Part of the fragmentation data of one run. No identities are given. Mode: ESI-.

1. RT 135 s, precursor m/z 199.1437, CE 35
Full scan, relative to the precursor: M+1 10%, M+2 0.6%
    Peak m/z    intensity
=========================
     58.9923            3
     68.9942            3
     79.9557            3
    119.0486           57
    120.0519            5
    128.9952           11
    181.1331          100
    182.1364            4
    199.1454            2

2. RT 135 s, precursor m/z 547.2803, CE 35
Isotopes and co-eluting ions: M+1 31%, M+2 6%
    Peak m/z    intensity
=========================
     53.9213            5
    485.2803          100

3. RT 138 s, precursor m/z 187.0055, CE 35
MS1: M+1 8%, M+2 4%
    Peak m/z    intensity
=========================
     79.9557           30
     80.9635            7
    107.0485          100
    108.0517            2
    187.0054           65

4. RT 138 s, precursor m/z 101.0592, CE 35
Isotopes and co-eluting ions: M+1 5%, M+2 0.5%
    Peak m/z    intensity
=========================
     51.0619            1
     56.9943           15
     57.0330            1
     60.9916            8
     65.9918            1
     73.0277            1
    101.0591          100

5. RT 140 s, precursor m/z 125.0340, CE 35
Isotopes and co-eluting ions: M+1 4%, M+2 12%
    Peak m/z    intensity
=========================
     62.9922            2
     81.0330            6
     83.9898            7
    125.0339          100

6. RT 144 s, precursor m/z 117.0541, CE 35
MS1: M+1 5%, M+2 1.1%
    Peak m/z    intensity
=========================
     59.0124            6
     60.9916            5
     71.0487           64
     72.0522            2
     72.9682            2
     73.0280            3
    115.0384            2
    117.0541          100

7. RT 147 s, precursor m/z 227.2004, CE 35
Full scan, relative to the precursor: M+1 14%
    Peak m/z    intensity
=========================
    209.1653            1
    227.2005          100

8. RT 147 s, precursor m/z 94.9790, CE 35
    Peak m/z    intensity
=========================
     76.9684          100
     94.9790           77

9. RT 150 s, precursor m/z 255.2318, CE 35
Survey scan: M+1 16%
    Peak m/z    intensity
=========================
    255.1136            1
    255.1849            1
    255.2315          100
    255.2896            1

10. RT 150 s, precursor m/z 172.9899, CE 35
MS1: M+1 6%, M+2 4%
    Peak m/z    intensity
=========================
     79.9557           14
     93.0330          100
     94.0362            3
    172.9898           63

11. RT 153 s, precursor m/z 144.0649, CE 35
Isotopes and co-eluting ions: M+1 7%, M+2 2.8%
    Peak m/z    intensity
=========================
     59.0124           81
     84.9571           39
     87.0072          100
    102.0624           45
    119.0483           51

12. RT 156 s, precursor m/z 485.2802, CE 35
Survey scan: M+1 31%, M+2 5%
    Peak m/z    intensity
=========================
     53.9184            1
     53.9213            5
    242.9816            1
    469.2507            1
    485.2804          100

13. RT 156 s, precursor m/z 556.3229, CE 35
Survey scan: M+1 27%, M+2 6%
    Peak m/z    intensity
=========================
     78.9574           34
     96.9680            6
    110.9836            3
    111.9552            5
    124.9993           23
    136.9995            3
    151.0152            2
    152.9943           67
    163.0150            4
    167.0095            2
    171.0045            3
    179.0099            4
    180.0177            8
    238.0849            2
    255.2318          100
    409.2352            6
    419.2562            2
    435.2501            3
    464.2765            3

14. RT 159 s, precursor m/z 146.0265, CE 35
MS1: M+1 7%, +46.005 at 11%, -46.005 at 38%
    Peak m/z    intensity
=========================
     57.0330           46
     59.0122           67
     71.0485           59
     85.0277           54
     87.0072          100
    120.0658           33

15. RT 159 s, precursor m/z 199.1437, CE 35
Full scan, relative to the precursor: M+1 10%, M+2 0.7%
    Peak m/z    intensity
=========================
     57.9742            3
     58.9923            8
     68.9942           12
    114.0370            2
    119.0486           24
    128.9952           45
    129.1013            2
    135.0436            2
    141.0235            3
    146.9860            6
    156.0472            2
    181.1330          100
    182.1362            4
    199.1461            3

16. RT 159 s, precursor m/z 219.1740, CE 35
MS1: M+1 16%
    Peak m/z    intensity
=========================
     91.0209            1
    137.0592            1
    219.1742          100

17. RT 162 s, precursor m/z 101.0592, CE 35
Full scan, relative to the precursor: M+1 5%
    Peak m/z    intensity
=========================
     56.9943           27
     57.0330            1
     60.9915           16
     71.0125            1
     73.0279            1
    101.0591          100

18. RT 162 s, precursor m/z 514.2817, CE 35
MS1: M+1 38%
    Peak m/z    intensity
=========================
     78.8703            8
    124.9896           17
    229.1875            9
    345.1093            9
    514.2814          100

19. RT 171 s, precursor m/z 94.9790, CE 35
    Peak m/z    intensity
=========================
     76.9684          100
     94.9789           65

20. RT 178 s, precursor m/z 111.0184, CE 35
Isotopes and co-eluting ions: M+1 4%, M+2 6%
    Peak m/z    intensity
=========================
     51.7664            1
     64.8043            2
     66.2459            2
     67.1214            1
     69.8593            2
     72.1421            2
     83.0122            3
     85.6635            1
     91.2423            2
     97.5674            2
    111.0184          100

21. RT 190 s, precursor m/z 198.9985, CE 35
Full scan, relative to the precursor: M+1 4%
    Peak m/z    intensity
=========================
     58.9923           22
     68.9942           26
     97.9993            5
    119.0484            4
    128.9576            2
    128.9952          100
    130.9913            3
    146.9859           15
    155.0699            3
    155.1057            2
    166.9904            2
    180.9425            3
    181.1330           17

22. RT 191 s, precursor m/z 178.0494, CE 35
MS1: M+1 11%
    Peak m/z    intensity
=========================
     60.9917           11
     72.9917            6
     80.9639            4
     92.0489            8
    106.0410            7
    107.0481           20
    108.0202            6
    110.8843            4
    121.0280            6
    134.0594          100
    148.9990           24
    178.0489           30

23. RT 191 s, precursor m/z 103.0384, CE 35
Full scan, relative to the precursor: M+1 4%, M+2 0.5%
    Peak m/z    intensity
=========================
     57.0331           47
     59.0124            1
     60.0075            4
     85.0278            3
    101.0229            4
    103.0384          100

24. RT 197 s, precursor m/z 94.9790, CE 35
    Peak m/z    intensity
=========================
     76.9684          100
     94.9790           62

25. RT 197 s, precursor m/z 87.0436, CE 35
    Peak m/z    intensity
=========================
     58.0274            1
     59.0123            6
     87.0435          100

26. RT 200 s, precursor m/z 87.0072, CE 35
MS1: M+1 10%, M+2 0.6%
    Peak m/z    intensity
=========================
     59.0123           10
     67.9022            2
     87.0072          100

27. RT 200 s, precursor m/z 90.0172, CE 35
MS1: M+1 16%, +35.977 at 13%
    Peak m/z    intensity
=========================
     61.0192            6
     74.9892           22
     84.8673            5
     90.0173          100

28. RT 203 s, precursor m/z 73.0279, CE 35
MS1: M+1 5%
    Peak m/z    intensity
=========================
     72.9916            1
     73.0279          100

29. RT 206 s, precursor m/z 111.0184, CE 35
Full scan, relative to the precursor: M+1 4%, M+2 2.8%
    Peak m/z    intensity
=========================
     59.9387            1
     83.0120            2
     89.0933            1
    111.0184          100

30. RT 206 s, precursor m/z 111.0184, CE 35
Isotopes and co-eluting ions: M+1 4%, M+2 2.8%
    Peak m/z    intensity
=========================
     53.0073            6
     68.9942          100
     69.0329           17
     85.0278           20

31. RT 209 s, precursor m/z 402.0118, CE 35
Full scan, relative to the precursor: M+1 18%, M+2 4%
    Peak m/z    intensity
=========================
     79.9557           20
     80.9636           23
    132.0438            5
    212.0010          100

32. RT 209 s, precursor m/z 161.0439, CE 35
    Peak m/z    intensity
=========================
     59.0513            7
     72.0074           23
     79.9554           11
     80.9636           42
     91.0487           20
     96.9646           20
    100.0385           21
    119.0485           81
    128.0519            9
    147.0436          100

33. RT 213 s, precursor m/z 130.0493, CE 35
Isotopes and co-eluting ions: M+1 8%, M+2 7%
    Peak m/z    intensity
=========================
     71.0124          100
     87.0075           73
     88.0387           77
     90.0456           51
     91.0489           61
    105.0542           33
    115.9194          100

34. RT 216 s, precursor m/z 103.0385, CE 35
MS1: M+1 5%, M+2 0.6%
    Peak m/z    intensity
=========================
     57.0331           40
     59.0123           79
     60.0075            4
    101.0226            3
    103.0384          100

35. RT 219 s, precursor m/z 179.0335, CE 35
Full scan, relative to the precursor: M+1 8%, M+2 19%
    Peak m/z    intensity
=========================
     62.9626           19
     72.9915           23
    108.0447            3
    119.0485           47
    121.0280            4
    134.0360            3
    135.0435           68
    136.0474            2
    137.0593            2
    151.0149           32
    152.0041            2
    163.0384          100
    163.0972            2
    164.0424            5

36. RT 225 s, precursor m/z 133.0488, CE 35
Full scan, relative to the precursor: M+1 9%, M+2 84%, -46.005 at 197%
    Peak m/z    intensity
=========================
     57.0331            9
     58.0481            4
     71.0124           24
     73.0277            6
     80.9636           63
     87.0071           23
     91.0489           35
    115.9192           12
    133.0493          100

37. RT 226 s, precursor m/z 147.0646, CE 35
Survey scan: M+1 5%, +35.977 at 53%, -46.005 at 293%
    Peak m/z    intensity
=========================
     58.0283           66
     59.0123           58
     63.9610          100
     75.0430           27
     78.9575           70
     89.0232           27
    121.0281           37

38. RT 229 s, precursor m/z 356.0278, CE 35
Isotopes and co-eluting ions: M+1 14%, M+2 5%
    Peak m/z    intensity
=========================
     79.9556            4
    106.9791            2
    166.0163          100

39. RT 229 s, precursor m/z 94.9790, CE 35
    Peak m/z    intensity
=========================
     76.9684          100
     94.9790           54

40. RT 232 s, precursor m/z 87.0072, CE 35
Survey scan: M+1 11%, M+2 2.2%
    Peak m/z    intensity
=========================
     59.0124           11
     59.9839            3
     87.0072          100

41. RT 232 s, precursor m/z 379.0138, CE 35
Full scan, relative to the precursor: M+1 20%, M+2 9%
    Peak m/z    intensity
=========================
     59.0123           30
     71.0123           21
     72.9915            3
     78.9575            3
     89.0228          100
    117.0177           42
    135.0283            4
    161.0078            3
    166.0163            4
    212.0011            4

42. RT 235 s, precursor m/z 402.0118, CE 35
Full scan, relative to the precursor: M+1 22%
    Peak m/z    intensity
=========================
     79.9557           21
     80.9636           25
    132.0438            7
    166.0167            3
    166.0533            3
    211.9702            2
    212.0010          100

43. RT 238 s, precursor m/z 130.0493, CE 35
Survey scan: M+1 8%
    Peak m/z    intensity
=========================
     70.0278           30
     71.0125           43
     74.0234           31
     87.0077           33
     88.0390          100
     91.0492           45
    115.0195           57
    115.9196           70

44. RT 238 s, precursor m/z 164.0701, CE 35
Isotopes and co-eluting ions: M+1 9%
    Peak m/z    intensity
=========================
     72.0075           29
    103.0537            3
    119.0483            3
    121.0280            2
    147.0436          100
    148.0470            5
    164.0701           51

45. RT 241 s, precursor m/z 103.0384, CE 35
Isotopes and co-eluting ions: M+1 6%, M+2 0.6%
    Peak m/z    intensity
=========================
     57.0331            2
     59.0123          100
     73.0279            2
    103.0384           25

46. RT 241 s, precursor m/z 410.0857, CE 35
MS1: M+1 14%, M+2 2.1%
    Peak m/z    intensity
=========================
     79.9556            4
    106.9791            2
    166.0163          100

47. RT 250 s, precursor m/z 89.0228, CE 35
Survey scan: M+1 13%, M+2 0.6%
    Peak m/z    intensity
=========================
     58.0046            7
     59.0123          100
     71.0126            8
     72.9916           12
     73.0190           45
     74.0223           19
     74.9891           10
     89.0230           11

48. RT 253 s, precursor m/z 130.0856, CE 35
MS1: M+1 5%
    Peak m/z    intensity
=========================
     58.0284            1
     84.0801            1
     88.0388            5
    130.0856          100

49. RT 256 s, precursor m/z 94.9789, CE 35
    Peak m/z    intensity
=========================
     76.9684          100
     94.9790           55

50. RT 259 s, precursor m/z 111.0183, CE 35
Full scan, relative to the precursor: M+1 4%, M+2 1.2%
    Peak m/z    intensity
=========================
     96.8591            1
    111.0184          100

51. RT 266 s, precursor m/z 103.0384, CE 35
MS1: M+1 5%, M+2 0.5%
    Peak m/z    intensity
=========================
     59.0123          100
     59.0235           27
     73.0279           89
    103.0384           40

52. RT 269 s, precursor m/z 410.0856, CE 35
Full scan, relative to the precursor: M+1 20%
    Peak m/z    intensity
=========================
     79.9555            3
    164.0701            4
    166.0164          100

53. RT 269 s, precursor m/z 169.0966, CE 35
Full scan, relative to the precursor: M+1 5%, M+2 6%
    Peak m/z    intensity
=========================
     55.9648            3
     66.0335            3
     71.0122            6
     79.9559            6
     81.9513            4
     94.9792           16
     99.0434            4
    123.0213            3
    125.0948            7
    130.0857           37
    142.1218            5
    169.0966          100

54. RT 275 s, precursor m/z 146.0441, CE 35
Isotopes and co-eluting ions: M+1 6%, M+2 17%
    Peak m/z    intensity
=========================
     57.0329            3
     58.0283           11
     59.0123           12
     61.9868          100
     71.0123            7
     72.0076           13
     72.9915           17
     74.0233           16
     84.0074            9
     84.0439           15
     85.0279           18
     87.0072            6
     89.0227            2
    100.0393            3
    101.0588            6
    102.0180           51
    102.0544           24
    116.0343            2
    129.0178            5
    129.0544            5
    146.0442           36

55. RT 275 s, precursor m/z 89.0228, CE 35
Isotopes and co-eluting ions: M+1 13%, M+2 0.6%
    Peak m/z    intensity
=========================
     58.0045            9
     59.0123          100
     71.0124            8
     72.9916           20
     73.0191           31
     74.0225           17
     74.9893           30
     74.9929            5
     89.0229           12

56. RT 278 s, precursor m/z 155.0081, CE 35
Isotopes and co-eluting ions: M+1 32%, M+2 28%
    Peak m/z    intensity
=========================
     98.0231            6
    111.0184          100
    112.0218           12

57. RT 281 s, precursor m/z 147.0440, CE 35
    Peak m/z    intensity
=========================
     61.9869          100
     72.9915            2
     85.0279            4
    100.0387            3

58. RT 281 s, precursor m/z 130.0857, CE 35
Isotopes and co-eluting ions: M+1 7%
    Peak m/z    intensity
=========================
    130.0421            1
    130.0521            1
    130.0857          100
    130.1063            1
    130.1236            2

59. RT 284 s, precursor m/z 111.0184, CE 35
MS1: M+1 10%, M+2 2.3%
    Peak m/z    intensity
=========================
     62.0016            2
     67.0286            3
     83.0122            4
    111.0184          100

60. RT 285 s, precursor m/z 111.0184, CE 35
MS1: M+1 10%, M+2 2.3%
    Peak m/z    intensity
=========================
     51.6563            6
     52.8711            5
     68.9942          100
     85.0279           11

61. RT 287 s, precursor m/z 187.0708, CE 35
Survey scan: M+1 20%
    Peak m/z    intensity
=========================
     58.0283           35
     83.0599            2
     84.0438            3
    101.0704           10
    109.0393            2
    115.0192           14
    125.0339            4
    125.0704          100
    126.0739            3
    127.0496           83
    128.0336           13
    128.0532            4
    143.0808            8
    145.0602           84
    146.0635            4
    169.0603           18
    187.0707           31

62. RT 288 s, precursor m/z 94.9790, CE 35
    Peak m/z    intensity
=========================
     76.9684          100
     94.9790           48

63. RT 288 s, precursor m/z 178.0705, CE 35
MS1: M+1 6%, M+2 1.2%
    Peak m/z    intensity
=========================
     59.9838            2
     60.9916          100
     61.9868            6
    116.0701            7

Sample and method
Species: Mus musculus
MS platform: Thermo Q Exactive Orbitrap
This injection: time: embryonic day 18; material: maternal serum; treatment: 13C-glucose infusion of dam for 3 hours; health: diabetic pregnancy (hyperglycemic); genotype: Akita diabetic dam; chromatography: HILIC; SeQuant ZIC-HILIC (150 x 2.1mm,5um)
Dataset: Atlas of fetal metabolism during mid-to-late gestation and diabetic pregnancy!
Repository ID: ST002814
